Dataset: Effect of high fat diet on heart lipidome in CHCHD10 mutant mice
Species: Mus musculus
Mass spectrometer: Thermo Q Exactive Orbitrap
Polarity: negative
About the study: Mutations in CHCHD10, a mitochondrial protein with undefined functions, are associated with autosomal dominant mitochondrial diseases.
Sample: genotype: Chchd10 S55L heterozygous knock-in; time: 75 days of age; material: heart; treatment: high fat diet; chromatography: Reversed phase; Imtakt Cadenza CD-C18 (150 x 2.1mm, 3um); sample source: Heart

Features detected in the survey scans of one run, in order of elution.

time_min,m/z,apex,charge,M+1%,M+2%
21.35,706.5294,6.0e4,1,58,-
21.35,811.6275,4.1e4,-,-,-
21.35,631.8915,3.9e4,-,-,-
21.37,634.8827,2.8e5,1,46,29
21.37,874.5972,1.6e5,1,58,-
21.37,893.6687,1.5e5,1,62,24
21.37,633.8868,1.4e5,-,-,-
21.37,312.1726,1.4e5,-,-,-
21.37,265.1484,1.3e5,-,-,-
21.37,473.2835,7.8e4,1,35,-
21.37,726.6280,6.6e4,1,50,-
21.37,600.8975,6.0e4,-,-,-
21.37,716.5980,5.1e4,-,-,-
21.37,942.5849,4.4e4,-,-,-
21.37,610.5424,4.3e4,1,59,-
21.39,820.6458,2.8e5,1,47,-
21.39,271.0551,6.9e4,-,-,-
21.39,1214.7708,3.9e4,-,-,-
21.41,754.3585,7.2e4,1,48,103
21.41,713.6067,4.3e4,-,-,-
21.41,248.9608,4.2e4,-,-,-
21.43,780.3747,8.4e4,1,54,94
21.45,687.5903,5.7e4,1,43,-
21.45,875.6672,5.3e4,-,-,-
21.47,1139.7537,4.6e4,1,63,-
21.49,424.1783,5.1e4,-,-,-
21.51,753.4103,9.9e4,1,39,84
21.51,876.6136,8.0e4,1,46,-
21.51,786.6043,5.9e4,1,55,-
21.51,893.6040,5.6e4,-,-,-
21.51,918.7612,5.5e4,1,74,-
21.51,1213.7665,5.2e4,-,-,-
21.51,596.5638,4.3e4,-,-,-
21.53,706.5614,4.5e5,1,38,13
21.53,592.5665,3.3e5,1,40,9
21.53,1191.7842,2.1e5,1,72,29
21.53,1018.7430,1.8e5,1,60,31
21.53,752.5514,1.7e5,1,58,-
21.53,717.4329,1.4e5,1,51,71
21.53,737.4910,8.8e4,1,41,-
21.53,727.4625,5.6e4,1,39,-
21.53,789.5213,5.5e4,-,-,-
21.53,1031.7331,5.2e4,1,71,-
21.53,904.7462,5.1e4,1,82,-
21.53,836.6160,4.2e4,-,-,-
21.55,644.5969,1.1e5,1,50,-
21.55,779.6516,7.1e4,1,49,-
21.57,1466.9747,1.7e5,1,31,-
21.57,805.5855,6.8e4,-,-,-
21.57,769.4652,5.1e4,1,54,-
21.59,888.6714,3.5e5,1,60,-
21.59,824.5813,1.5e5,1,57,-
21.59,879.6463,5.8e4,1,50,-
21.59,670.6004,5.5e4,1,49,-
21.59,1218.8027,5.0e4,-,-,-
21.59,850.5617,4.0e4,-,-,-
21.61,1033.7486,1.5e5,-,-,-
21.61,841.5708,1.1e5,1,41,-
21.61,815.5545,9.4e4,1,41,-
21.61,743.4482,8.3e4,1,53,58
21.61,622.5789,6.8e4,-,-,-
21.61,905.6620,5.7e4,1,69,-
21.61,781.4233,4.8e4,-,-,-
21.61,902.6973,4.7e4,1,80,-
21.61,819.5907,4.5e4,-,-,-
21.61,779.4251,4.2e4,-,-,-
21.63,885.7078,2.7e5,1,67,19
21.63,618.5809,2.0e5,1,39,-
21.63,938.6869,1.4e5,1,67,25
21.63,798.5645,1.3e5,1,45,-
21.63,864.6655,8.5e4,-,-,-
21.63,763.5073,5.9e4,1,54,-
21.63,953.6969,4.2e4,1,84,-
21.63,956.6599,4.1e4,-,-,-
21.63,866.5499,4.1e4,-,-,-
21.65,872.6400,3.6e5,1,48,22
21.65,848.6956,1.3e5,-,-,-
21.65,891.6854,1.0e5,1,40,-
21.65,623.5754,9.3e4,-,-,-
21.65,720.3714,8.9e4,1,25,-
21.65,686.5777,5.4e4,-,-,-
21.67,874.7009,3.0e5,1,52,-
21.67,1034.7531,1.1e5,-,-,-
21.67,910.6630,7.2e4,-,-,-
21.67,987.6369,5.4e4,-,-,-
21.67,1131.6422,4.7e4,1,78,-
21.67,706.9397,4.5e4,-,-,-
21.67,778.6160,4.3e4,1,58,-
21.68,1007.7338,4.5e5,1,65,25
21.68,961.6600,2.8e5,1,53,20
21.68,1012.6574,2.7e5,1,50,20
21.68,943.6529,1.9e5,-,-,-
21.68,1063.6561,1.5e5,1,53,-
21.68,911.6623,1.4e5,1,48,-
21.68,1000.7720,1.4e5,1,56,-
21.68,1080.6438,1.4e5,1,41,-
21.68,985.6377,1.3e5,-,-,-
21.68,989.6514,1.1e5,1,61,-
21.68,1011.6403,8.6e4,-,-,-
21.68,805.6706,7.3e4,1,48,-
21.68,214.9259,7.0e4,-,-,-
21.68,1097.6344,6.1e4,-,-,-
21.68,1057.6369,5.5e4,1,77,46
21.68,1068.7577,5.2e4,1,69,-
21.68,865.6753,5.0e4,1,53,-
21.68,1028.6300,4.6e4,-,-,-
21.68,1125.8644,4.5e4,1,85,-
21.70,799.6653,4.9e5,1,46,16
21.70,749.5892,3.5e5,1,57,13
21.70,917.6514,3.1e5,1,62,44
21.70,934.6411,1.9e5,1,49,44
21.70,834.6443,7.5e4,-,-,-
21.70,860.7829,6.8e4,-,-,-
21.70,973.6728,6.3e4,1,86,-
21.70,1147.7814,5.5e4,1,80,-
21.70,1463.9624,4.8e4,1,94,-
21.70,1053.6282,4.8e4,-,-,-
21.70,1148.6324,4.2e4,1,54,-
21.72,782.6081,2.4e5,1,52,-
21.72,1046.6338,9.2e4,1,60,-
21.72,1029.6476,8.9e4,1,61,-
21.72,859.6248,8.1e4,1,71,-
21.72,1072.7611,6.0e4,1,91,-
21.72,859.5814,5.3e4,-,-,-
21.72,960.6432,5.3e4,-,-,-
21.72,1076.7744,5.2e4,-,-,-
21.72,1070.6137,4.1e4,1,51,96
21.72,907.6232,4.0e4,-,-,-
21.74,1002.6288,9.4e4,1,46,93
21.74,986.6430,6.7e4,-,-,-
21.74,826.5959,5.6e4,1,58,-
21.74,1019.6179,5.0e4,1,73,77
21.74,740.6440,4.3e4,1,58,-
21.76,914.6889,2.2e5,1,58,19
21.76,843.5904,4.2e4,-,-,-
21.76,757.6326,4.2e4,-,-,-
21.78,1052.7714,8.9e4,1,71,-
21.78,807.4261,4.2e4,-,-,-
21.80,872.6858,2.8e5,1,44,-
21.80,299.9195,4.1e4,-,-,-
21.82,727.6225,3.8e5,1,44,12
21.82,710.6327,3.5e5,1,49,13
21.82,700.6035,1.2e5,-,-,-
21.82,940.6708,3.9e4,-,-,-
21.84,1057.7499,1.2e5,1,68,-
21.84,826.6362,8.8e4,1,50,-
21.86,640.5906,2.3e5,1,48,9
21.86,657.5814,1.9e5,1,40,9
21.86,784.6239,1.2e5,1,42,-
21.86,765.6269,1.1e5,1,60,21
21.86,791.6424,1.0e5,-,-,-
21.86,1083.7661,6.3e4,1,74,-
21.86,774.6031,6.2e4,1,51,-
21.88,701.6066,3.9e5,1,43,10
21.88,684.6167,3.6e5,1,46,14
21.88,800.6201,2.5e5,1,49,19
21.90,850.6351,2.0e5,1,45,15
21.90,771.6409,1.1e5,1,53,13
21.90,674.5877,1.0e5,1,51,41
21.90,699.5903,4.0e4,-,-,-
21.93,704.6223,1.1e5,1,46,-
21.93,720.5776,9.6e4,1,42,-
21.93,721.6123,8.2e4,1,52,-
21.93,984.7448,6.7e4,1,70,-
21.93,606.5821,5.7e4,1,40,-
21.93,792.6472,5.0e4,-,-,-
21.95,642.5615,5.3e5,1,42,33
21.99,873.6800,5.2e5,1,57,18
21.99,862.7113,2.6e5,1,29,-
21.99,924.6774,1.9e5,1,55,16
21.99,746.5942,1.2e5,1,51,-
21.99,757.4651,4.6e4,1,47,90
22.01,846.6587,3.0e5,1,50,40
22.01,632.5978,7.1e4,1,32,-
22.01,792.5882,4.3e4,-,-,-
22.03,873.7104,4.0e5,1,60,14
22.03,705.5777,2.4e5,1,43,-
22.03,751.5693,1.1e5,1,54,-
22.03,941.7022,6.8e4,1,54,-
22.03,891.7030,6.8e4,-,-,-
22.04,717.7143,4.9e4,1,48,-
22.04,255.8226,4.2e4,-,-,-
22.04,1060.7710,4.1e4,-,-,-
22.06,1591.9663,7.7e4,1,96,-
22.09,410.1625,9.8e4,-,-,-
22.09,754.6583,8.3e4,1,45,-
22.09,986.7599,4.0e4,-,-,-
22.09,257.8196,3.9e4,-,-,-
22.11,1123.7820,1.6e5,1,69,31
22.11,492.1099,1.2e5,1,28,92
22.11,1094.7276,1.0e5,1,69,28
22.11,1077.7369,1.0e5,1,66,20
22.11,983.7348,8.0e4,-,-,-
22.11,1059.7661,6.3e4,-,-,-
22.13,634.8823,2.8e5,1,47,34
22.13,797.3848,2.1e5,1,35,-
22.13,1028.7705,1.5e5,1,67,-
22.13,633.8866,1.2e5,-,-,-
22.13,1193.8000,8.1e4,1,59,30
22.13,1149.7974,7.5e4,1,82,-
